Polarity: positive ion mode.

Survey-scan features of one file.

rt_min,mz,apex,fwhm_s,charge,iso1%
16.58,652.670,2.7e1,5,-,-
16.58,532.492,2.4e1,5,-,-
16.58,506.476,1.7e1,3,-,-
16.58,561.517,1.7e1,3,-,-
16.59,618.604,4.4e1,13,-,-
16.59,538.535,4.1e1,16,-,-
16.59,406.332,3.2e1,10,-,-
16.59,399.317,2.5e1,9,-,-
16.59,560.525,2.3e1,4,-,-
16.59,546.495,2.2e1,3,-,-
16.59,570.474,2.1e1,6,-,-
16.60,608.611,5.1e1,5,-,-
16.60,406.338,4.6e1,3,-,-
16.60,577.549,2.9e1,9,-,-
16.61,529.423,6.0e1,4,-,-
16.61,634.631,5.0e1,7,-,-
16.61,568.587,4.7e1,10,-,-
16.61,429.308,3.3e1,4,-,-
16.61,602.564,3.3e1,7,-,-
16.61,646.623,3.2e1,6,-,-
16.61,565.561,3.0e1,6,-,-
16.61,496.498,2.0e1,5,-,-
16.61,714.685,1.7e1,8,-,-
16.61,489.339,1.6e1,4,-,-
16.62,594.595,6.4e1,2,-,-
16.62,632.608,4.9e1,5,-,-
16.62,564.554,4.8e1,27,-,-
16.62,596.620,4.6e1,9,-,-
16.62,621.614,3.2e1,7,-,-
16.62,644.604,2.7e1,4,-,-
16.62,443.341,2.7e1,11,-,-
16.62,672.644,2.6e1,4,-,-
16.62,609.631,2.4e1,6,-,-
16.62,487.376,2.3e1,5,-,-
16.62,690.703,2.3e1,4,-,-
16.62,525.522,2.2e1,7,-,-
16.62,563.547,2.1e1,3,-,-
16.62,355.282,2.0e1,5,-,-
16.62,580.591,5.5e1,4,-,-
16.62,632.616,4.1e1,16,-,-
16.62,624.645,3.5e1,11,-,-
16.62,507.378,3.1e1,5,-,-
16.62,647.634,2.2e1,11,-,-
16.62,599.514,2.1e1,5,-,-
16.62,692.687,2.1e1,5,-,-
16.62,149.937,1.8e1,9,-,-
16.62,587.526,1.7e1,9,-,-
16.63,608.619,6.0e1,11,-,-
16.63,535.499,2.7e1,11,-,-
16.63,579.572,2.7e1,5,-,-
16.63,638.660,2.6e1,4,-,-
16.63,551.532,2.6e1,9,-,-
16.63,677.678,2.5e1,2,-,-
16.64,441.360,5.0e1,4,-,-
16.64,552.541,4.0e1,5,-,-
16.64,575.528,2.1e1,4,-,-
16.65,583.605,2.4e1,12,-,-
16.65,569.588,2.0e1,7,-,-
16.65,498.504,1.7e1,3,-,-
16.66,676.676,3.0e1,7,-,-
16.66,112.088,2.0e1,7,-,-
16.66,541.553,1.7e1,5,-,-
16.67,167.037,6.3e1,3,-,-
16.67,662.667,3.4e1,5,-,-
16.67,422.329,2.7e1,4,-,-
16.67,459.328,2.0e1,4,-,-
16.67,280.172,1.9e1,3,-,-
16.67,535.507,1.9e1,5,-,-
16.68,415.285,7.1e1,4,-,-
16.68,635.641,3.3e1,5,-,-
16.68,430.244,2.6e1,5,-,-
16.68,612.640,2.0e1,3,-,-
16.68,141.001,1.6e1,6,-,-
16.68,436.355,3.0e1,7,-,-
16.68,581.596,2.6e1,3,-,-
16.68,690.684,1.9e1,4,-,-
16.69,783.587,5.9e1,4,-,-
16.69,636.638,3.9e1,5,-,-
16.69,610.637,3.3e1,5,-,-
16.69,680.687,2.4e1,3,-,-
16.70,605.587,2.9e1,9,-,-
16.70,273.171,2.4e1,6,-,-
16.70,184.991,1.7e1,6,-,-
16.71,596.606,4.1e1,8,-,-
16.71,313.237,3.3e1,3,-,-
16.71,658.639,2.9e1,7,-,-
16.71,595.609,2.7e1,12,-,-
16.71,666.698,2.2e1,6,-,-
16.71,341.272,1.9e1,6,-,-
16.71,520.490,1.8e1,4,-,-
16.71,525.509,1.6e1,6,-,-
16.71,555.569,1.6e1,4,-,-
16.72,606.601,5.8e1,27,-,-
16.72,636.645,4.2e1,8,-,-
16.72,646.634,3.1e1,8,-,-
16.72,597.619,2.0e1,5,-,-
16.73,357.263,4.3e1,13,-,-
16.73,572.519,2.7e1,4,-,-
16.73,589.556,2.7e1,11,-,-
16.73,575.535,2.3e1,5,-,-
16.73,523.505,1.7e1,5,-,-
16.73,650.664,3.6e1,8,-,-
16.73,648.641,3.4e1,6,-,-
16.73,644.613,2.4e1,7,-,-
16.73,546.505,2.4e1,6,-,-
16.73,678.695,2.4e1,4,-,-
16.74,618.596,4.8e1,13,-,-
16.74,663.475,3.3e1,2,-,-
16.74,539.544,1.7e1,8,-,-
16.75,634.641,4.5e1,5,-,-
16.75,612.573,3.2e1,4,-,-
16.75,588.551,2.9e1,9,-,-
16.75,579.579,2.9e1,4,-,-
16.75,533.486,2.2e1,5,-,-
16.76,574.543,3.1e1,5,-,-
16.76,603.555,2.7e1,5,-,-
16.76,539.525,1.8e1,5,-,-
16.76,509.486,1.8e1,9,-,-
16.77,648.655,3.4e1,3,-,-
16.77,512.515,3.4e1,4,-,-
16.77,146.987,3.4e1,11,-,-
16.77,611.625,1.8e1,4,-,-
16.77,339.347,1.6e1,4,-,-
16.78,566.563,4.7e1,6,-,-
16.78,616.575,4.2e1,10,-,-
16.78,217.109,2.7e1,12,-,-
16.78,680.691,2.3e1,5,-,-
16.78,484.383,2.0e1,7,-,-
16.79,607.602,3.6e1,11,-,-
16.79,621.621,2.9e1,10,-,-
16.79,622.635,4.8e1,14,-,-
16.79,182.195,4.5e1,13,-,-
16.79,536.516,3.9e1,3,-,-
16.79,445.327,3.2e1,6,-,-
16.79,529.431,2.3e1,7,-,-
16.80,592.582,5.6e1,23,-,-
16.80,520.488,2.6e1,10,-,-
16.80,508.495,2.4e1,7,-,-
16.80,441.339,1.9e1,4,-,-
16.80,341.262,1.9e1,4,-,-
16.80,273.176,1.7e1,6,-,-
16.81,357.262,4.2e1,6,-,-
16.81,406.335,4.1e1,5,-,-
16.81,602.568,3.7e1,6,-,-
16.81,102.130,2.8e1,25,-,-
16.81,553.566,2.4e1,3,-,-
16.81,705.512,2.0e1,4,-,-
16.82,590.574,4.0e1,8,-,-
16.82,540.560,3.7e1,5,-,-
16.82,548.517,3.5e1,14,-,-
16.82,522.507,3.2e1,15,-,-
16.82,739.495,3.0e1,5,-,-
16.82,763.527,2.6e1,6,-,-
16.82,217.113,2.5e1,4,-,-
16.82,551.406,1.9e1,5,-,-
16.82,136.027,1.6e1,7,-,-
16.82,581.199,1.6e1,5,-,-
16.82,663.660,1.6e1,4,-,-
16.83,595.600,3.8e1,3,-,-
16.83,554.573,3.5e1,6,-,-
16.83,663.480,3.4e1,5,-,-
16.83,662.665,3.2e1,6,-,-
16.83,560.519,3.0e1,16,-,-
16.83,503.108,2.3e1,4,-,-
16.83,545.126,2.3e1,4,-,-
16.83,429.329,2.2e1,5,-,-
16.83,605.581,2.0e1,8,-,-
16.83,645.627,2.0e1,6,-,-
16.83,747.559,1.8e1,8,-,-
16.84,564.201,5.6e1,6,-,-
16.84,520.151,4.7e1,5,-,-
16.84,634.629,3.9e1,6,-,-
16.84,638.659,3.6e1,10,1,47
16.84,565.209,3.5e1,6,-,-
16.84,581.587,3.4e1,8,-,-
16.84,593.588,2.7e1,7,-,-
16.84,554.185,2.3e1,4,-,-
16.84,505.442,1.7e1,6,-,-
16.84,582.600,4.7e1,10,-,-
16.84,630.589,3.9e1,8,-,-
16.84,385.296,3.6e1,24,-,-
16.84,521.150,3.3e1,5,3,67
16.84,648.643,3.3e1,7,-,-
16.84,633.604,2.7e1,4,-,-
16.84,539.534,2.6e1,6,-,-
16.84,399.313,2.6e1,10,-,-
16.84,503.117,2.3e1,5,-,-
16.84,112.092,2.3e1,7,-,-
16.84,675.683,1.6e1,6,-,-
16.84,511.497,1.6e1,7,-,-
16.85,608.611,5.4e1,9,-,-
16.85,664.680,3.3e1,5,-,-
16.85,649.642,2.9e1,9,-,-
16.85,619.609,2.9e1,12,-,-
16.85,566.208,2.4e1,5,-,-
16.85,473.366,2.1e1,7,-,-
16.85,704.695,2.1e1,4,-,-
16.85,528.399,1.6e1,3,-,-
16.86,604.578,4.7e1,3,-,-
16.86,552.547,4.4e1,4,-,-
16.86,624.650,3.8e1,6,-,-
16.87,592.591,6.1e1,3,-,-
16.87,604.591,4.4e1,13,-,-
16.87,536.525,4.2e1,8,-,-
16.87,610.626,4.1e1,6,-,-
16.87,401.290,3.4e1,5,-,-
16.87,510.495,3.4e1,4,-,-
16.87,371.294,2.7e1,4,-,-
16.88,678.692,3.0e1,6,-,-
16.88,623.638,2.7e1,5,-,-
16.88,532.470,2.4e1,5,-,-
16.88,506.461,1.8e1,3,-,-
16.89,602.562,3.5e1,5,-,-
16.89,541.563,1.9e1,4,-,-
16.89,526.435,1.9e1,7,-,-
16.89,355.276,1.6e1,4,-,-
16.90,619.596,2.8e1,6,-,-
16.90,591.575,2.5e1,7,-,-
16.90,674.665,2.3e1,4,-,-
16.90,585.510,1.9e1,6,-,-
16.90,625.645,1.9e1,11,-,-
16.90,261.140,1.8e1,5,-,-
16.90,675.521,1.7e1,3,-,-
16.90,588.543,3.7e1,6,-,-
16.90,406.337,3.0e1,3,-,-
16.90,415.298,2.3e1,7,-,-
16.90,640.580,2.2e1,6,-,-
16.90,642.603,1.9e1,9,-,-
16.90,665.681,1.8e1,5,-,-
16.91,578.568,6.4e1,11,-,-
16.91,580.587,5.2e1,6,-,-
16.91,632.614,5.0e1,14,-,-
16.91,608.619,5.0e1,2,-,-
16.91,524.515,3.7e1,6,-,-
16.91,598.528,2.1e1,5,-,-
16.91,523.498,2.1e1,7,-,-
16.91,508.474,2.1e1,5,-,-
16.91,507.460,1.8e1,5,-,-
16.92,445.324,3.1e1,5,-,-
16.92,664.667,3.0e1,3,-,-
16.92,563.531,2.6e1,6,-,-
16.92,217.109,2.5e1,7,-,-
16.92,273.171,2.1e1,5,-,-
16.92,529.440,2.0e1,4,-,-
16.92,702.690,2.0e1,11,-,-
16.92,637.660,1.9e1,5,-,-
16.93,552.554,5.0e1,3,-,-
16.93,487.364,2.3e1,4,-,-
16.93,670.628,2.3e1,6,-,-
16.93,615.555,2.3e1,5,-,-
16.93,708.523,1.7e1,6,-,-
16.94,648.651,3.9e1,10,-,-
16.94,609.628,3.3e1,3,-,-
16.94,371.282,3.1e1,4,-,-
16.94,445.316,2.9e1,3,-,-
16.94,565.558,2.7e1,8,-,-
16.94,597.618,2.5e1,3,-,-
16.94,586.541,2.3e1,5,-,-
16.94,496.502,1.9e1,5,-,-
16.94,129.989,1.8e1,9,-,-
16.95,616.579,3.3e1,6,-,-
16.95,635.629,2.4e1,5,-,-
16.95,733.574,2.1e1,4,-,-
16.95,706.722,1.9e1,5,-,-
16.95,666.703,1.8e1,5,-,-
16.95,751.527,1.6e1,4,-,-
16.95,391.293,5.0e1,5,-,-
16.95,592.592,4.6e1,5,-,-
16.95,562.529,4.4e1,7,-,-
16.95,564.543,3.8e1,5,-,-
16.95,531.415,2.9e1,3,-,-
16.95,658.635,2.5e1,3,-,-
16.95,766.491,1.8e1,4,-,-
16.95,506.473,1.7e1,3,-,-
16.95,541.555,1.6e1,3,-,-
16.96,608.612,5.7e1,3,-,-
16.96,590.577,4.1e1,3,-,-
16.96,646.634,3.4e1,5,-,-
16.96,553.570,2.4e1,3,-,-
16.97,953.609,5.1e1,3,-,-
16.97,570.484,1.9e1,3,-,-
16.98,487.384,1.8e1,4,-,-
16.98,575.414,1.8e1,5,-,-
16.98,581.473,1.7e1,4,-,-
17.00,284.187,5.0e1,4,-,-
17.00,240.237,4.3e1,4,-,-
17.00,571.483,2.6e1,4,-,-
17.01,226.186,5.0e1,3,-,-
17.01,282.287,5.0e1,3,-,-
17.01,340.034,4.6e1,3,-,-
17.01,254.252,4.1e1,4,-,-
17.01,374.313,7.5e1,4,-,-
17.01,392.317,4.7e1,3,-,-
17.01,1896.174,4.5e1,4,1,111
17.01,268.266,4.3e1,3,-,-
17.01,211.174,3.9e1,3,-,-
17.01,175.154,3.7e1,4,-,-
17.01,339.001,3.4e1,5,-,-
17.01,384.355,3.0e1,4,-,-
17.01,1891.181,2.3e1,3,-,-
17.01,1893.200,2.0e1,4,-,-
17.02,649.659,7.1e1,5,-,-
17.02,650.663,4.9e1,28,-,-
17.02,577.560,2.6e1,3,-,-
17.02,1044.553,2.0e1,4,-,-
17.03,644.613,2.5e1,4,-,-
17.03,496.493,2.3e1,4,-,-
17.03,335.274,2.2e1,8,-,-
17.03,927.510,1.8e1,6,-,-
17.04,854.469,5.7e1,7,-,-
17.04,888.542,4.5e1,4,-,-
17.04,1024.665,3.9e1,5,-,-
17.04,573.501,2.5e1,2,-,-
17.04,911.501,2.1e1,4,-,-
17.04,572.512,2.0e1,5,-,-
17.04,693.477,1.9e1,5,-,-
17.04,996.539,1.8e1,4,-,-
17.04,597.629,1.7e1,5,-,-
17.05,888.521,4.7e1,6,-,-
17.05,915.460,4.2e1,8,-,-
17.05,510.507,3.2e1,16,-,-
17.05,494.476,2.8e1,15,-,-
17.05,545.475,2.8e1,9,-,-
17.05,672.645,2.5e1,7,-,-
17.05,949.524,2.4e1,6,-,-
17.05,533.498,1.7e1,6,-,-
17.05,584.499,1.7e1,5,-,-
17.06,1027.569,6.1e1,5,1,62
17.06,567.434,2.9e1,4,-,-
17.06,686.663,2.6e1,7,-,-
17.06,1067.577,2.2e1,4,-,-
17.06,645.616,2.1e1,4,-,-
17.06,558.503,1.8e1,7,-,-
17.06,580.580,6.6e1,4,-,-
17.06,609.620,3.9e1,7,-,-
17.06,560.518,3.6e1,21,-,-
17.06,855.471,2.2e1,3,-,-
17.06,639.663,2.1e1,6,-,-
17.06,995.549,1.9e1,6,-,-
17.06,1021.664,1.9e1,5,-,-
17.06,627.567,1.6e1,3,-,-
17.07,928.569,7.5e1,10,1,65
17.07,564.556,6.0e1,4,-,-
17.07,636.647,5.7e1,5,-,-
17.07,401.295,4.6e1,4,-,-
17.07,548.512,4.6e1,5,-,-
17.07,621.613,3.3e1,15,-,-
17.07,569.582,3.2e1,11,-,-
17.07,869.447,3.0e1,9,-,-
17.07,512.522,2.7e1,4,-,-
17.07,887.473,2.7e1,3,-,-
17.07,909.464,2.6e1,5,-,-
17.07,103.960,2.4e1,21,-,-
17.07,410.357,2.3e1,3,-,-
17.07,950.525,1.8e1,6,-,-
17.07,661.505,1.8e1,5,-,-
17.08,610.630,5.5e1,8,-,-
17.08,602.566,5.0e1,8,1,62
17.08,630.595,4.9e1,11,-,-
17.08,574.532,3.8e1,19,-,-
17.08,146.985,3.4e1,11,-,-
17.08,1007.578,2.4e1,6,-,-
17.08,867.447,2.3e1,6,-,-
17.08,967.516,2.2e1,6,-,-
17.08,519.464,1.9e1,4,-,-
17.08,706.725,1.9e1,4,-,-
17.08,507.474,1.8e1,9,-,-
17.08,504.462,1.6e1,7,-,-
17.09,550.539,5.3e1,12,-,-
17.09,576.555,5.0e1,8,-,-
17.09,357.268,4.7e1,17,-,-
17.09,789.522,3.9e1,5,-,-
17.09,553.552,3.7e1,8,-,-
17.09,577.544,3.6e1,6,-,-
17.09,443.335,3.3e1,5,-,-
17.09,848.519,3.1e1,4,-,-
17.09,551.539,3.1e1,6,-,-
17.09,543.453,2.7e1,5,-,-
17.09,547.501,2.5e1,6,-,-
17.09,647.621,2.4e1,3,-,-
17.09,703.539,2.0e1,4,-,-
17.10,618.595,7.0e1,9,-,-
17.10,608.609,6.3e1,7,-,-
17.10,632.611,5.2e1,4,-,-
17.10,579.568,3.8e1,7,-,-
17.10,581.590,3.5e1,6,-,-
17.10,567.571,3.3e1,25,-,-
17.10,565.553,3.2e1,5,-,-
17.10,549.503,2.9e1,4,-,-
17.10,506.468,2.7e1,10,-,-
17.10,545.489,2.3e1,4,-,-
17.10,897.483,2.1e1,8,-,-
17.11,634.627,6.5e1,5,-,-
17.11,604.581,5.5e1,10,-,-
17.11,894.497,5.3e1,6,1,53
17.11,146.985,4.7e1,7,-,-
17.11,644.617,4.2e1,6,-,-
17.11,652.680,3.5e1,4,-,-
17.11,605.593,3.1e1,7,-,-
17.11,391.291,3.0e1,14,-,-
